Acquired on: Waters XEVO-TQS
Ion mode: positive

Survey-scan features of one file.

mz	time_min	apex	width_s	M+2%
715.046	3.54	1.3e8	40	-
714.982	3.54	1.3e8	40	-
714.918	3.54	1.3e8	40	-
714.534	3.54	1.3e8	39	-
715.174	3.54	1.3e8	38	-
715.110	3.54	1.3e8	39	-
714.598	3.54	1.3e8	39	-
714.662	3.54	1.3e8	40	-
714.726	3.54	1.3e8	40	-
714.790	3.54	1.3e8	40	-
714.470	3.56	1.3e8	36	-
715.238	3.56	1.3e8	36	-
715.494	3.58	1.3e8	31	-
714.406	3.58	1.3e8	34	-
715.366	3.58	1.3e8	35	-
715.302	3.58	1.3e8	35	-
715.558	3.58	1.3e8	30	-
715.878	3.58	1.3e8	30	-
715.750	3.58	1.3e8	30	-
715.686	3.58	1.3e8	30	-
714.342	3.58	1.3e8	31	-
715.942	3.58	1.3e8	30	-
716.006	3.58	1.3e8	30	-
716.070	3.58	1.2e8	31	-
716.198	3.58	1.1e8	30	-
716.262	3.58	8.9e7	28	-
714.278	3.58	8.3e7	30	-
226.758	3.58	7.2e7	5	-
716.390	3.58	7.1e7	27	-
226.822	3.58	6.8e7	5	-
716.454	3.58	5.6e7	22	-
716.518	3.58	4.7e7	9	-
715.430	3.60	1.3e8	33	-
715.622	3.60	1.3e8	30	-
715.814	3.60	1.3e8	30	-
716.134	3.60	1.1e8	30	-
716.326	3.60	7.7e7	30	-
202.238	3.60	7.2e7	5	-
201.982	3.60	7.1e7	5	-
202.110	3.60	7.0e7	5	-
202.046	3.60	6.8e7	5	-
202.302	3.60	6.8e7	5	-
201.918	3.60	6.7e7	5	-
202.174	3.60	6.4e7	5	-
202.366	3.60	6.0e7	5	-
716.582	3.60	4.2e7	7	-
733.736	3.66	4.0e7	6	-
730.152	3.66	3.8e7	10	-
715.046	3.77	1.3e8	40	-
714.918	3.77	1.3e8	40	-
760.491	3.79	3.6e7	9	-
715.110	3.81	1.3e8	39	-
714.598	3.81	1.3e8	39	-
714.534	3.81	1.3e8	39	-
327.138	3.86	4.0e7	68	-
694.436	3.92	3.5e7	59	-
757.355	3.92	3.4e7	6	-
327.202	3.96	3.7e7	72	-
609.369	4.02	3.7e7	11	-
834.226	4.02	3.5e7	19	-
712.422	4.09	3.4e7	179	-
760.491	4.13	3.1e7	10	-
612.377	4.15	3.2e7	34	-
240.010	4.28	3.2e7	11	-
535.757	4.34	3.1e7	9	-
686.563	4.36	3.3e7	25	-
536.013	4.41	3.1e7	35	-
686.691	4.41	2.9e7	10	-
734.120	4.49	3.2e7	9	-
686.883	4.51	3.0e7	16	-
239.946	4.59	3.0e7	8	-
760.491	4.61	3.2e7	18	-
733.928	4.64	4.2e7	184	-
734.120	4.64	3.8e7	11	-
362.666	4.66	3.0e7	13	-
240.330	4.68	3.3e7	41	-
331.555	4.70	3.2e7	9	-
240.010	4.70	3.1e7	22	-
103.644	4.85	8.4e7	11	-
103.580	4.85	5.1e7	7	-
535.885	4.85	3.2e7	48	-
104.028	4.87	1.3e8	11	-
103.964	4.87	1.3e8	11	-
104.092	4.87	1.3e8	11	-
104.156	4.87	1.3e8	11	-
104.220	4.87	1.3e8	11	-
103.900	4.87	1.3e8	11	-
104.284	4.87	1.3e8	11	-
103.836	4.87	1.2e8	11	-
104.348	4.87	1.1e8	10	-
103.772	4.87	1.1e8	11	-
103.708	4.87	1.0e8	11	-
104.412	4.87	7.8e7	10	-
834.226	4.91	3.2e7	7	-
535.949	4.99	3.0e7	8	-
714.534	5.04	3.1e7	14	-
734.120	5.08	3.4e7	14	-
535.821	5.08	3.0e7	11	-
240.394	5.16	3.3e7	27	-
362.666	5.16	3.2e7	38	-
535.949	5.18	3.2e7	8	-
760.491	5.23	3.1e7	19	-
240.458	5.25	2.9e7	11	-
733.864	5.27	4.3e7	185	-
734.056	5.27	3.6e7	99	-
686.691	5.27	3.1e7	17	-
714.534	5.37	3.0e7	13	-
686.819	5.37	3.0e7	11	-
760.491	5.42	3.3e7	59	-
709.221	5.44	3.5e7	31	-
760.555	5.52	2.9e7	14	-
760.619	5.52	2.8e7	8	-
327.266	5.54	3.2e7	65	-
331.555	5.58	3.6e7	14	-
734.120	5.60	3.2e7	27	-
536.013	5.60	3.0e7	38	-
240.458	5.60	3.0e7	7	-
686.563	5.67	3.5e7	81	-
487.685	5.69	3.1e7	30	-
239.946	5.69	2.8e7	7	-
240.330	5.71	3.7e7	125	-
326.433	5.71	3.1e7	9	-
760.939	5.77	2.8e7	10	-
686.627	5.79	3.0e7	38	-
686.883	5.80	3.0e7	9	-
240.394	5.82	3.3e7	35	-
686.691	5.88	3.3e7	14	-
734.120	5.90	3.3e7	32	-
709.221	5.92	2.9e7	9	-
240.074	5.94	3.5e7	56	-
326.433	6.01	2.9e7	15	-
834.290	6.05	3.3e7	42	-
535.885	6.07	2.9e7	19	-
686.883	6.09	2.8e7	7	-
686.755	6.15	3.0e7	10	-
535.949	6.17	3.1e7	39	-
240.202	6.20	3.6e7	209	-
714.598	6.24	3.0e7	21	-
536.077	6.26	2.9e7	13	-
686.627	6.30	3.3e7	18	-
362.666	6.32	3.3e7	67	-
686.691	6.41	2.8e7	11	-
709.221	6.43	4.0e7	22	-
239.946	6.43	2.9e7	15	-
326.433	6.51	3.1e7	8	-
240.394	6.53	3.2e7	5	-
536.013	6.59	3.1e7	34	-
686.947	6.59	2.9e7	15	-
834.226	6.60	3.3e7	121	-
535.885	6.62	2.9e7	9	-
760.811	6.64	2.8e7	11	-
760.683	6.66	3.1e7	11	-
327.266	6.68	3.3e7	33	-
686.755	6.68	3.0e7	21	-
694.436	6.70	3.4e7	137	-
709.221	6.72	3.8e7	19	-
760.491	6.74	3.4e7	23	-
733.736	6.78	4.7e7	188	-
733.992	6.78	4.2e7	182	-
240.138	6.78	3.6e7	246	-
239.946	6.78	3.2e7	9	-
535.949	6.78	3.1e7	39	-
714.726	6.85	3.1e7	13	-
686.563	6.87	3.2e7	47	-
536.013	6.89	2.9e7	9	-
760.555	6.91	3.1e7	32	-
714.598	6.91	2.9e7	7	-
686.691	6.95	2.9e7	11	-
760.683	6.97	3.0e7	7	-
536.077	6.99	3.0e7	10	-
487.685	7.00	3.2e7	24	-
239.946	7.04	3.1e7	9	-
760.427	7.10	3.8e7	250	-
126.180	7.12	1.3e8	24	-
125.476	7.12	1.0e8	21	-
125.988	7.14	1.3e8	25	-
125.732	7.14	1.3e8	24	-
125.668	7.14	1.3e8	23	-
126.244	7.14	1.3e8	22	-
126.308	7.14	8.6e7	19	-
126.372	7.14	4.1e7	11	-
326.433	7.14	3.5e7	22	-
612.377	7.14	3.3e7	18	-
126.052	7.16	1.3e8	25	-
125.604	7.16	1.3e8	23	-
167.154	7.16	3.4e7	8	-
255.950	7.16	3.4e7	5	-
240.074	7.16	3.3e7	97	-
125.860	7.18	1.3e8	25	-
125.796	7.18	1.3e8	24	-
125.540	7.18	1.2e8	21	-
166.962	7.18	3.4e7	10	-
239.946	7.18	3.2e7	10	-
240.394	7.18	3.1e7	23	-
126.116	7.19	1.3e8	24	-
125.924	7.19	1.3e8	24	-
166.706	7.21	3.2e7	8	-
686.563	7.23	3.2e7	23	-
327.266	7.31	3.3e7	8	-
686.947	7.31	2.9e7	8	-
612.377	7.37	3.3e7	9	-
760.491	7.37	3.2e7	26	-
513.737	7.38	4.2e7	342	-
535.821	7.38	3.0e7	15	-
709.221	7.50	3.7e7	11	-
515.850	7.52	3.3e7	7	-
694.436	7.52	3.3e7	13	-
834.226	7.52	3.2e7	39	-
240.010	7.54	3.0e7	9	-
609.369	7.56	3.9e7	222	-
757.355	7.58	3.5e7	61	-
327.266	7.59	3.1e7	14	-
612.441	7.61	3.0e7	10	-
535.885	7.61	2.9e7	6	-
760.491	7.63	3.2e7	13	-
612.377	7.63	3.2e7	32	-
240.394	7.69	3.2e7	21	-
834.290	7.75	3.0e7	9	-
459.775	7.78	3.2e7	18	-
714.790	7.80	3.4e7	22	-
536.013	7.82	3.1e7	39	-
734.120	7.84	3.6e7	46	-
240.074	7.86	3.4e7	23	-
327.266	7.86	3.1e7	8	-
535.885	7.86	2.8e7	11	-
686.691	7.88	2.9e7	19	-
686.563	7.92	3.1e7	32	-
686.883	7.94	3.0e7	11	-
714.854	7.96	3.5e7	31	-
714.982	7.96	3.3e7	32	-
535.821	7.98	2.9e7	14	-
686.755	7.98	2.9e7	11	-
515.850	7.98	2.7e7	8	-
714.726	7.99	3.1e7	15	-
714.662	8.01	3.1e7	32	-
714.598	8.03	3.3e7	23	-
686.627	8.09	3.1e7	18	-
712.422	8.15	3.3e7	43	-
834.354	8.18	3.2e7	11	-
173.236	8.20	8.0e7	21	-
173.172	8.20	7.9e7	19	-
172.980	8.20	7.7e7	19	-
173.300	8.20	7.2e7	18	-
172.852	8.20	6.9e7	19	-
172.788	8.20	6.8e7	18	-
173.364	8.20	6.6e7	18	-
172.724	8.20	6.3e7	18	-
173.428	8.20	6.0e7	16	-
172.660	8.20	5.6e7	18	-
173.108	8.22	8.1e7	19	-
173.044	8.22	7.8e7	19	-
172.916	8.22	7.1e7	21	-
362.666	8.22	3.3e7	87	-
760.491	8.22	3.3e7	30	-
327.266	8.24	3.7e7	47	-
686.627	8.37	3.1e7	57	-
715.046	8.37	3.1e7	9	-
240.010	8.37	3.1e7	16	-
714.598	8.37	3.0e7	11	-
240.138	8.39	3.5e7	10	-
515.850	8.39	3.0e7	6	-
834.226	8.41	3.3e7	59	-
536.077	8.43	2.9e7	15	-
714.918	8.51	3.5e7	22	-
536.013	8.53	2.9e7	24	-
760.491	8.55	3.0e7	10	-
535.821	8.57	3.0e7	13	-
239.946	8.57	2.8e7	14	-
459.775	8.60	3.1e7	16	-
535.949	8.60	3.0e7	9	-
535.885	8.64	2.9e7	14	-
240.074	8.68	3.4e7	40	-
331.555	8.72	3.2e7	10	-
326.433	8.76	2.8e7	22	-
240.394	8.77	2.9e7	11	-
714.662	8.85	3.2e7	37	-
709.221	8.93	3.5e7	37	-
239.946	8.97	3.3e7	9	-
536.013	9.02	2.8e7	11	-
535.821	9.04	3.0e7	8	-
487.685	9.06	3.2e7	34	-
535.885	9.10	2.9e7	21	-
714.598	9.14	3.1e7	34	-
715.046	9.21	3.2e7	34	-
714.534	9.23	2.9e7	10	-
834.290	9.25	2.8e7	16	-
734.184	9.27	3.3e7	21	-
686.755	9.31	2.9e7	32	-
240.010	9.33	3.2e7	26	-
760.555	9.33	3.0e7	14	-
515.850	9.36	3.2e7	14	-
757.355	9.42	3.5e7	90	-
714.982	9.42	3.4e7	82	-
686.883	9.44	2.9e7	26	-
536.013	9.48	2.8e7	9	-
535.949	9.52	2.9e7	8	-
694.500	9.54	2.9e7	9	-
327.266	9.56	3.5e7	56	-
240.074	9.63	3.5e7	35	-
331.555	9.71	3.3e7	8	-
326.433	9.71	3.1e7	11	-
535.885	9.73	3.0e7	9	-
715.046	9.75	3.1e7	26	-
535.949	9.76	2.9e7	11	-
536.077	9.78	3.0e7	15	-
